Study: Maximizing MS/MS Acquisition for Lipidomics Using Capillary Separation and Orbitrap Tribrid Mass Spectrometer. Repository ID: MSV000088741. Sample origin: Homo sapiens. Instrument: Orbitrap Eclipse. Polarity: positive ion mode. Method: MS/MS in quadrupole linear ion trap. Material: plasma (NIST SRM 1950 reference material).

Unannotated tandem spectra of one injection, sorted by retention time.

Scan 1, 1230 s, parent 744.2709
184.0721	100
490.0560	32
491.0190	21
534.9920	10
83.0370	9
241.2980	9
97.0850	6
69.0181	6
240.2450	5
111.0950	5

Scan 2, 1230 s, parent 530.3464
217.0160	100
217.9880	38
184.0450	30
166.9330	26
513.3810	26
104.1311	23
202.9550	18
185.1160	18
119.1000	16
514.4530	13

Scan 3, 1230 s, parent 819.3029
637.5400	100
761.5050	60
184.0011	49
368.3420	33
264.1291	30
282.1470	24
263.1310	22
95.0900	14
123.0670	13
81.0311	9

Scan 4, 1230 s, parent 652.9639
552.9890	100
426.8720	41
511.0400	41
525.9030	36
468.8760	26
510.6990	25
584.8980	24
483.7260	20
356.6841	19
399.8091	17

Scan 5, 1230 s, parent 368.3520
368.3470	100
73.0640	48
57.0101	30
311.3490	28
71.0311	22
85.0730	17
102.1240	16
55.0061	12
101.0130	11
198.0470	10

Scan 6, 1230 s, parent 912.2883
356.7891	100
426.7540	60
468.8210	40
384.9360	39
714.0151	31
510.9141	29
756.1190	29
636.0640	27
398.7910	27
672.1920	24

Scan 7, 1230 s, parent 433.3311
71.0150	100
149.0311	94
202.1530	89
285.1700	89
85.0910	77
378.1690	71
123.0021	45
57.0010	45
80.9930	45
119.0990	38

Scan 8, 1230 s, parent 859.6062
441.3530	100
286.2590	26
184.0540	9
521.1230	5
575.6551	4
842.3771	4
610.5100	3
437.4321	3
841.7480	3
486.3931	3

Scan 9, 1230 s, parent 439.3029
102.0751	100
379.3350	71
383.2851	59
57.0290	22
327.1640	20
271.0920	19
421.2621	12
71.0300	12
85.0800	12
123.0751	10

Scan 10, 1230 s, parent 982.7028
645.3220	100
965.6061	44
104.0651	15
368.3410	11
680.3450	10
965.9300	10
610.5320	10
584.1551	9
645.7410	9
904.3940	9

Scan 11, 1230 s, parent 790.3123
184.0771	100
475.9720	27
109.1010	20
490.9691	16
774.2100	13
294.2860	10
85.0940	8
455.2080	8
95.0611	8
81.0690	7

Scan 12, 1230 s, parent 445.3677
203.1450	100
417.3670	91
358.9181	75
137.0441	73
385.3800	73
204.1261	52
71.0780	49
403.3960	48
399.3900	44
56.9921	41

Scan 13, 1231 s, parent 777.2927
240.2811	100
441.2721	90
239.2251	90
184.1120	74
283.1570	26
141.9830	26
581.0710	20
512.8410	17
471.0310	13
357.1310	11

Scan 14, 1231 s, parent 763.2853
184.0640	100
490.1400	98
745.3060	72
490.9651	68
329.2760	56
534.9490	31
80.9450	31
701.3660	30
68.9150	28
534.1901	26

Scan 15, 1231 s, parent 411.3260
74.0201	100
57.0790	63
355.2461	39
187.1100	34
243.1190	31
299.1870	23
354.2580	21
71.0970	18
111.0731	18
95.0971	17

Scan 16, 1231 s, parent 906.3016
590.0580	100
240.2300	25
97.1030	22
83.0810	20
266.1350	15
184.1040	14
800.2760	11
109.0491	9
634.1780	9
111.0950	9

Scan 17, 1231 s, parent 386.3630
143.0500	100
226.0980	97
368.4330	90
73.0070	88
225.1171	69
71.0581	48
56.9861	46
240.0280	46
222.0780	42
144.0390	41

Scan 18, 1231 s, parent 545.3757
184.0920	100
104.0260	88
347.1850	82
486.2810	80
111.0691	42
527.4280	40
135.0161	31
265.2420	30
129.0470	28
105.1191	26

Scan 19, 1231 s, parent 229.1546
100.0490	100
108.0151	40
56.9650	27
68.9991	24
54.9300	23
95.0780	18
114.0820	16
151.1650	14
83.0160	14
88.1081	13

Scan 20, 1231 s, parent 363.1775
251.0050	100
307.1170	50
148.9510	44
56.9810	43
345.1500	17
123.0380	13
195.0411	10
231.0010	10
335.0970	9
95.0120	8

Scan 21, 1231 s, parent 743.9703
490.1010	100
533.9690	37
83.1171	23
97.0730	21
240.3010	19
620.9070	18
69.0140	18
266.3190	16
511.8880	12
496.8760	12

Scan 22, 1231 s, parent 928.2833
824.2490	100
796.1470	71
768.0970	70
712.1241	68
810.1260	67
656.9540	60
669.9270	50
698.0601	46
740.0731	46
910.2120	42

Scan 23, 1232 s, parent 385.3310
225.0251	100
143.0000	99
239.0390	45
115.0810	38
221.0380	36
71.0650	28
56.9800	27
298.9791	20
149.0520	20
167.0190	19

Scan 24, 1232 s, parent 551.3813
492.3221	100
104.0891	62
239.0780	24
221.0410	22
240.0370	19
222.0470	14
225.0630	12
296.0610	11
370.1920	10
299.9890	8

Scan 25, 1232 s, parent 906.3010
589.9590	100
591.1021	52
240.2480	37
97.1010	33
183.9771	32
267.2420	27
95.0220	21
590.6360	21
104.0690	20
111.0281	19

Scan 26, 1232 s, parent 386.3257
226.0430	100
225.0580	83
73.0350	75
143.0441	74
368.3611	58
240.0571	47
221.0870	41
56.9380	38
222.1070	37
71.0440	36

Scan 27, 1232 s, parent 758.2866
184.1340	100
476.0221	27
519.9771	18
86.0660	3
299.1180	3
69.0230	3
83.0390	2
97.0810	2

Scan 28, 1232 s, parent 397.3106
56.9940	100
71.0960	57
119.0240	55
84.9840	50
81.0311	48
109.1291	41
155.0140	39
69.0320	37
113.0141	31
66.9650	31

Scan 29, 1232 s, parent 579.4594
184.1190	100
104.0980	50
562.4470	26
369.2910	19
97.1010	5
412.0300	5
544.4680	5
111.0230	5
85.0991	4
86.0810	4

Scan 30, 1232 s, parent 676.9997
554.0280	100
469.8890	66
511.9590	60
526.9250	54
427.7870	50
484.9330	45
339.2990	36
442.7830	32
357.8190	24
510.8820	21

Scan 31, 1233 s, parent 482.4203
142.0670	100
341.2430	94
183.9560	68
174.1470	65
309.3361	40
188.8970	34
133.1030	31
464.5500	26
337.0740	25
217.0340	25

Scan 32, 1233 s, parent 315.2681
203.1021	100
56.9361	82
121.1261	70
71.0350	50
185.1100	49
91.0061	48
149.0380	42
81.0510	41
97.1130	37
69.0800	31

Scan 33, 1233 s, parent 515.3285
459.2730	100
403.2061	32
458.2890	24
347.1360	15
402.2540	8
291.1371	4
497.4290	3

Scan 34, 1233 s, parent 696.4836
184.0891	100
119.0210	46
135.1331	21
412.4281	20
121.0120	19
265.2770	19
360.3780	17
266.1391	15
262.2310	14
111.0120	12

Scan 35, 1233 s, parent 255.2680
68.9921	100
57.0120	84
54.9600	63
199.1140	61
97.1180	49
195.2030	31
70.9980	29
95.0301	29
135.0181	27
171.0840	25

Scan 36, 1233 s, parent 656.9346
532.8981	100
505.8800	48
315.3790	40
314.3681	9
556.9280	9
490.7070	8
614.9080	7
564.7220	6
572.2160	5
445.6711	5

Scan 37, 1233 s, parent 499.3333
443.3170	100
387.2650	32
331.1461	6
401.3010	4
482.2820	3
345.2020	2

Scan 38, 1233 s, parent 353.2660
57.0380	100
335.2600	76
241.1820	54
81.0400	49
297.1411	47
68.9751	44
83.0741	44
109.0440	44
111.0530	41
95.1060	38

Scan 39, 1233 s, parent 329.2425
91.0620	100
148.9780	65
57.0071	28
267.1280	22
223.0590	21
98.9281	21
241.2670	18
123.1040	15
95.0390	15
295.2340	14

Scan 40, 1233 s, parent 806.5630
264.2780	100
184.1091	96
464.5040	46
236.2270	25
282.3011	14
446.4601	13
489.9600	9
267.2641	6
788.6680	5
95.1110	5

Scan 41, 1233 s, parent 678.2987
184.0370	100
553.9670	23
427.8020	20
385.7891	19
469.7020	17
526.9980	15
511.8940	12
357.7800	10
512.2321	8
400.8040	7

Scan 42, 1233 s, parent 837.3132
184.1201	100
281.2241	62
263.1660	57
80.9691	31
95.0421	26
108.9970	23
579.2540	22
646.8531	19
251.1731	19
97.0551	16

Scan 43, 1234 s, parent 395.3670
161.0390	100
95.1021	79
147.0930	75
109.1290	74
80.9560	62
69.0881	58
56.9230	54
149.0620	54
83.0090	53
97.1001	48

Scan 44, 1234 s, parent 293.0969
149.0060	100
123.0031	95
101.0250	24
56.9600	15
196.9940	15
70.9631	11
85.0581	9
81.0700	8
95.0700	8
237.0970	8

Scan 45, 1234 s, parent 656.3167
314.3170	100
638.3351	12
71.0460	9
85.0770	7
583.2890	5
296.1410	4
639.5380	3
264.2960	3
582.2450	3
383.1060	2

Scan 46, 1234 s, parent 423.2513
341.2690	100
367.2770	77
359.1940	73
405.3140	47
56.9961	36
123.0880	34
71.0760	30
81.0421	30
187.0010	30
158.9700	28

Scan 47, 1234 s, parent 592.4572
395.4341	100
297.2900	49
367.3671	38
385.3190	22
161.0661	16
159.0380	16
83.0201	15
135.1330	13
147.0800	12
123.1180	11

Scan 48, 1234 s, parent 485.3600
429.2751	100
337.0900	36
419.1370	24
373.0740	22
254.9310	18
467.2950	13
421.1371	11
102.1401	9
184.1380	8
270.9440	8

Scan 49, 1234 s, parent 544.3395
184.0871	100
104.0790	64
485.3290	30
526.3920	13
86.0700	7
97.0240	5
78.9970	3
146.9590	3
95.0830	3
109.1020	2

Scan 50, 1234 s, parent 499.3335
444.2751	100
388.2690	23
314.3070	19
74.0311	17
443.3480	14
387.2220	10
228.9471	5
465.4020	5
483.3580	5
214.9770	3

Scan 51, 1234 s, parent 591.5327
307.2371	100
361.2600	75
479.3051	38
184.0640	38
535.2921	26
573.4360	25
555.4061	21
104.1050	20
423.1640	15
343.3920	14

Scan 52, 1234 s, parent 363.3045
250.9960	100
307.1460	49
148.9420	35
56.9590	29
157.0530	20
195.0940	16
223.1360	12
209.1040	11
250.1510	9
95.1000	9

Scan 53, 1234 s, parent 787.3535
314.2711	100
184.0690	28
770.3580	22
266.2250	4
185.0170	3
265.3151	3

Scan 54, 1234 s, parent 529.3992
184.1131	100
104.0650	64
286.3490	25
510.3860	18
102.0471	17
475.3851	6
86.0100	5
457.3210	5
97.0571	4
472.3371	3

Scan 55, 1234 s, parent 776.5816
184.0480	100
185.0611	16
239.2140	9
86.0721	5
282.2271	4

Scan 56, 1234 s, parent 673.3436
656.3470	100
184.0500	66
314.3640	51
638.4270	23
655.3430	16
468.4081	9
548.9680	9
84.9460	9
237.1430	9
132.9250	8

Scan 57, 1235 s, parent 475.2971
363.2761	100
307.1820	37
419.2460	20
251.0470	9
457.3660	5
95.1130	3
362.8291	3

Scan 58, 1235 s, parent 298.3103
298.3070	100
56.9411	13
227.9921	11
71.0231	8
226.9920	8
85.0480	7
95.0581	6
68.9861	6
134.1261	5
81.0290	5

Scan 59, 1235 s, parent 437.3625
381.3040	100
71.0191	66
99.1090	54
94.9650	47
135.0840	43
69.0031	39
419.3671	38
81.0860	29
83.0880	26
56.9660	25

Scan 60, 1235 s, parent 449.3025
141.0900	100
71.0930	95
394.2510	82
148.9480	68
85.0790	63
314.2131	49
56.9440	36
212.0800	27
123.0291	24
95.0650	22
